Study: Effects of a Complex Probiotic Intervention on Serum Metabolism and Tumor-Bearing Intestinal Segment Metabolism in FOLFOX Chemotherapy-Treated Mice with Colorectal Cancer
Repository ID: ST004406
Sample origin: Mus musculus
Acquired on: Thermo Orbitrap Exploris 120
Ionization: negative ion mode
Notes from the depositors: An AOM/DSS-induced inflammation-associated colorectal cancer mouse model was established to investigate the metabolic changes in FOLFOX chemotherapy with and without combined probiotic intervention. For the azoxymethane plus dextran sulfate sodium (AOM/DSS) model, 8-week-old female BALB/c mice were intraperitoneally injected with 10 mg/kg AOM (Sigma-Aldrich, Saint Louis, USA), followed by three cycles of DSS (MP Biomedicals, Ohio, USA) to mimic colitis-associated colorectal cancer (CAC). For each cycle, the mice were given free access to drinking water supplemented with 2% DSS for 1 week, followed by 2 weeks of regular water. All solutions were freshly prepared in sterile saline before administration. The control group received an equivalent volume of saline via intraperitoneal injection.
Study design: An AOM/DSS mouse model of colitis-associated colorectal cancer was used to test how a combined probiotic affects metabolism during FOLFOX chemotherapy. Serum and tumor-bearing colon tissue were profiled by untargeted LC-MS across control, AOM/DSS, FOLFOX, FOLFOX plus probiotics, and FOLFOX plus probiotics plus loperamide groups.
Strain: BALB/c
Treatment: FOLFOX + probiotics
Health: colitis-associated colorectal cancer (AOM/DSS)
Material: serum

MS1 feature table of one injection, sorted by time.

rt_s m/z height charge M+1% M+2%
207 540.911 1.4e5 - - -
207 182.988 1.3e5 - - -
207 392.937 1.2e5 - - -
207 769.879 1.2e5 - - -
207 736.893 1.2e5 - - -
207 589.928 1.2e5 - - -
207 834.842 1.2e5 - - -
207 601.907 9.7e4 - - -
207 646.875 9.4e4 - - -
207 310.934 8.7e4 - - -
207 654.890 8.7e4 - - -
207 707.872 8.0e4 - - -
207 904.863 7.7e4 - - -
207 548.927 7.4e4 - - -
207 940.806 7.2e4 - - -
207 801.858 6.0e4 - - -
207 683.099 5.8e4 - - -
207 248.984 5.7e4 - - -
207 793.841 5.5e4 - - -
207 631.431 4.0e4 - - -
208 581.912 9.0e4 - - -
208 269.248 8.8e4 - - -
208 164.977 7.7e4 - - -
208 752.838 7.0e4 - - -
208 789.876 6.7e4 - - -
208 687.876 6.2e4 - - -
208 593.892 5.7e4 - - -
208 305.248 4.3e4 - - -
208 376.905 4.2e4 - - -
208 613.889 4.2e4 - - -
208 1034.789 4.1e4 - - -
208 360.988 3.7e4 - - -
208 846.823 3.2e4 - - -
208 162.982 2.9e4 - - -
209 123.902 1.3e5 - - -
209 716.897 1.1e5 - - -
209 675.895 1.0e5 - - -
209 883.861 6.7e4 - - -
209 781.860 6.7e4 - - -
209 304.235 6.1e4 - - -
209 875.842 6.0e4 - - -
209 1042.810 5.6e4 - - -
209 578.449 4.6e4 - - -
209 344.957 4.5e4 - - -
209 993.787 4.3e4 - - -
209 854.842 4.1e4 - - -
209 936.841 3.9e4 - - -
209 664.418 3.7e4 - - -
209 228.931 3.7e4 - - -
209 195.905 3.5e4 - - -
209 217.002 6.3e5 1 8 -
209 131.034 9.9e4 - - -
209 822.861 8.5e4 - - -
209 171.065 5.3e4 - - -
209 1046.771 4.5e4 - - -
209 770.381 3.8e4 - - -
209 737.396 2.9e4 - - -
209 893.879 2.6e4 - - -
209 133.106 2.3e4 - - -
210 201.025 3.2e5 1 13 -
210 262.954 3.7e4 - - -
210 236.970 2.2e4 - - -
211 286.059 3.7e5 - - -
211 239.076 6.9e4 - - -
211 199.170 2.4e4 - - -
211 706.405 2.2e4 - - -
212 173.081 5.4e4 - - -
212 254.220 4.0e4 - - -
212 650.898 3.4e4 - - -
212 146.971 3.3e4 - - -
212 236.952 3.1e4 - - -
212 724.880 2.5e4 - - -
213 249.996 4.6e5 - - -
213 121.029 3.8e5 1 7 -
213 259.129 2.5e4 - - -
214 290.019 5.1e5 - - -
214 146.958 3.7e4 - - -
215 194.905 1.9e5 - - -
215 272.882 4.5e4 - - -
215 413.961 2.4e4 - - -
215 597.916 2.0e4 - - -
215 617.959 2.1e4 - - -
215 630.901 2.1e4 - - -
215 535.956 2.0e4 - - -
216 224.023 4.4e5 - - -
216 217.119 6.8e4 - - -
216 971.485 6.2e4 2 83 -
216 548.955 4.8e4 - - -
216 146.973 3.6e4 - - -
216 970.478 3.5e4 2 84 -
216 654.920 2.4e4 - - -
216 124.007 2.3e4 - - -
217 173.009 4.9e4 - - -
217 672.969 3.4e4 - - -
217 466.953 3.3e4 - - -
217 200.053 3.3e4 - - -
217 696.929 3.1e4 - - -
217 495.964 3.1e4 - - -
217 955.458 2.3e4 2 71 -
218 108.093 5.0e4 - - -
218 159.066 2.5e4 - - -
218 577.969 2.3e4 - - -
219 657.320 3.7e5 1 31 -
219 162.939 4.0e4 - - -
219 313.930 3.9e4 - - -
219 118.051 1.6e5 - - -
219 150.031 6.9e4 - - -
219 146.959 4.2e4 - - -
219 706.982 2.4e4 - - -
219 495.169 2.3e4 - - -
220 683.022 5.9e4 1 21 -
220 743.043 4.3e4 - - -
220 445.130 2.7e4 - - -
220 765.025 2.5e4 1 39 -
220 767.004 2.3e4 - - -
220 698.996 2.2e4 - - -
220 616.993 2.2e4 - - -
221 579.037 8.4e4 1 24 -
221 661.040 7.8e4 1 27 -
221 577.058 6.0e4 1 17 -
221 601.019 5.0e4 - - -
221 157.050 4.1e4 - - -
221 519.016 3.7e4 - - -
221 677.013 3.6e4 - - -
221 453.045 3.3e4 - - -
222 115.003 3.4e5 - - -
222 413.052 1.2e5 1 14 -
222 267.071 6.0e4 - - -
222 497.034 4.2e4 - - -
222 637.078 3.2e4 - - -
222 236.004 3.0e4 - - -
222 687.066 2.7e4 - - -
222 228.068 2.4e4 - - -
222 829.091 2.3e4 - - -
223 495.055 1.1e5 1 15 -
223 391.070 1.0e5 1 15 -
223 473.073 8.9e4 - - -
223 559.121 8.6e4 1 20 -
223 581.103 7.3e4 1 22 -
223 499.100 6.6e4 - - -
223 309.067 6.0e4 - - -
223 555.076 5.4e4 - - -
223 747.087 5.4e4 1 33 -
223 665.084 4.8e4 1 36 -
223 641.124 4.8e4 - - -
223 645.168 4.7e4 - - -
223 371.041 4.6e4 - - -
223 663.105 4.1e4 - - -
223 429.026 3.3e4 - - -
223 667.151 3.2e4 - - -
223 723.126 3.0e4 - - -
223 769.070 2.6e4 - - -
223 763.061 2.5e4 - - -
223 439.079 2.4e4 - - -
223 476.047 2.4e4 - - -
223 749.153 2.4e4 - - -
223 437.013 2.4e4 - - -
223 833.135 2.3e4 - - -
223 249.046 1.3e5 - - -
223 331.049 9.6e4 1 9 -
223 477.118 8.9e4 1 18 -
223 395.115 7.3e4 - - -
223 254.015 6.4e4 - - -
223 425.122 5.8e4 1 18 -
223 417.097 4.6e4 - - -
223 563.166 4.1e4 - - -
223 335.094 3.4e4 - - -
223 289.039 3.3e4 - - -
223 481.163 3.2e4 - - -
223 595.011 2.8e4 - - -
223 511.029 2.7e4 - - -
223 167.931 2.6e4 - - -
223 585.147 2.4e4 - - -
223 727.171 2.3e4 - - -
223 562.095 2.2e4 - - -
223 583.082 2.2e4 - - -
223 681.059 2.1e4 - - -
223 416.027 2.1e4 - - -
223 597.076 2.0e4 - - -
224 319.026 8.5e4 - - -
224 231.035 3.7e4 - - -
224 283.028 3.3e4 - - -
225 298.113 3.4e5 - - -
225 182.022 3.1e5 - - -
225 284.098 3.1e5 - - -
225 480.122 1.3e5 - - -
225 232.082 1.2e5 - - -
225 146.059 1.2e5 - - -
225 399.004 1.1e5 - - -
225 484.166 1.1e5 - - -
225 236.104 7.5e4 - - -
225 215.032 7.3e4 - - -
225 129.019 7.0e4 - - -
225 142.998 6.9e4 - - -
225 294.178 6.4e4 - - -
225 317.001 6.4e4 - - -
225 115.040 6.2e4 - - -
225 481.007 5.1e4 - - -
225 164.038 4.9e4 - - -
225 487.176 4.8e4 - - -
